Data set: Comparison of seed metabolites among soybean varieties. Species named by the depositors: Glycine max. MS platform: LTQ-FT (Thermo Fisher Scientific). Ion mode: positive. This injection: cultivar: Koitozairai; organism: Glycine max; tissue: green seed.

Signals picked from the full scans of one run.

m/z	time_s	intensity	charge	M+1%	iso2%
811.444	1885	1.3e3	-	-	-
711.497	1885	1.1e3	-	-	-
552.330	1888	3.2e3	-	-	-
635.415	1888	3.1e3	-	-	-
378.016	1888	2.4e3	-	-	-
529.301	1888	2.2e3	-	-	-
1494.837	1888	1.5e3	-	-	-
378.006	1888	8.4e2	-	-	-
930.542	1890	5.1e3	1	60	-
456.745	1890	4.9e3	2	42	-
914.484	1890	4.7e3	-	-	-
617.405	1890	2.7e3	-	-	-
456.752	1890	2.6e3	-	-	-
456.771	1890	9.8e2	-	-	-
188.017	1890	7.8e2	-	-	-
913.606	1893	2.5e3	1	77	-
644.118	1897	5.6e3	1	44	-
893.351	1897	3.6e3	-	-	-
134.540	1897	3.6e3	-	-	-
1101.785	1897	2.5e3	-	-	-
537.185	1897	2.3e3	-	-	-
269.059	1897	1.4e3	-	-	-
380.017	1897	1.1e3	-	-	-
644.082	1897	1.0e3	-	-	-
379.030	1897	8.9e2	-	-	-
270.079	1899	4.7e3	-	-	-
268.573	1899	4.5e3	-	-	-
1029.527	1899	4.4e3	1	64	-
134.540	1899	4.3e3	-	-	-
268.575	1899	3.3e3	-	-	-
877.386	1899	3.1e3	-	-	-
503.254	1899	2.3e3	-	-	-
646.081	1899	2.0e3	-	-	-
134.538	1899	1.9e3	-	-	-
646.139	1899	1.9e3	-	-	-
235.186	1899	1.4e3	-	-	-
1102.669	1899	1.3e3	-	-	-
134.536	1899	1.1e3	-	-	-
811.352	1899	1.1e3	-	-	-
644.111	1901	5.6e3	-	-	-
269.091	1901	2.6e3	-	-	-
134.541	1901	2.3e3	-	-	-
877.410	1901	2.2e3	-	-	-
877.301	1901	1.8e3	-	-	-
811.376	1901	1.2e3	-	-	-
717.340	1904	1.7e3	-	-	-
714.483	1904	1.0e3	-	-	-
1124.710	1906	2.7e3	-	-	-
810.394	1906	1.7e3	-	-	-
1139.701	1906	1.2e3	-	-	-
376.009	1906	7.8e2	-	-	-
1133.576	1908	2.5e3	-	-	-
376.018	1908	1.9e3	-	-	-
609.229	1911	1.6e3	-	-	-
377.041	1913	2.0e3	-	-	-
249.206	1913	1.5e3	-	-	-
304.638	1913	9.8e2	-	-	-
941.451	1915	4.8e3	1	50	-
542.790	1915	1.4e3	2	103	-
542.811	1915	7.4e2	-	-	-
542.779	1917	6.0e3	2	51	-
1085.362	1917	3.5e3	1	48	-
941.549	1917	3.4e3	1	55	-
236.184	1917	3.1e3	-	-	-
542.730	1917	2.4e3	2	75	-
542.720	1917	2.3e3	2	58	-
1085.299	1917	2.1e3	2	74	-
542.714	1917	1.7e3	-	-	-
1085.218	1917	1.7e3	2	125	-
470.741	1917	1.6e3	-	-	-
361.839	1917	1.5e3	-	-	-
235.187	1917	1.2e3	-	-	-
1086.764	1917	1.1e3	-	-	-
522.355	1920	4.8e3	1	43	-
542.740	1920	2.3e3	2	66	-
361.853	1920	2.3e3	-	-	-
376.032	1920	2.3e3	1	30	-
398.729	1920	2.1e3	-	-	-
1087.686	1920	2.1e3	-	-	-
542.787	1920	2.0e3	2	75	-
361.835	1920	1.6e3	-	-	-
1086.726	1920	1.5e3	-	-	-
1085.185	1920	1.3e3	-	-	-
1086.342	1922	1.4e3	3	303	-
542.804	1922	1.2e3	-	-	-
380.027	1922	1.1e3	-	-	-
797.362	1922	9.2e2	-	-	-
378.016	1924	2.9e3	-	-	-
522.363	1924	2.0e3	-	-	-
450.276	1924	1.8e3	-	-	-
379.039	1926	3.6e3	-	-	-
1056.550	1926	2.9e3	-	-	-
1155.561	1926	2.2e3	-	-	-
378.029	1926	1.8e3	-	-	-
466.302	1926	9.6e2	-	-	-
540.613	1929	3.6e3	-	-	-
235.183	1929	2.6e3	-	-	-
1118.813	1929	2.6e3	-	-	-
449.276	1929	1.8e3	-	-	-
449.246	1929	1.8e3	-	-	-
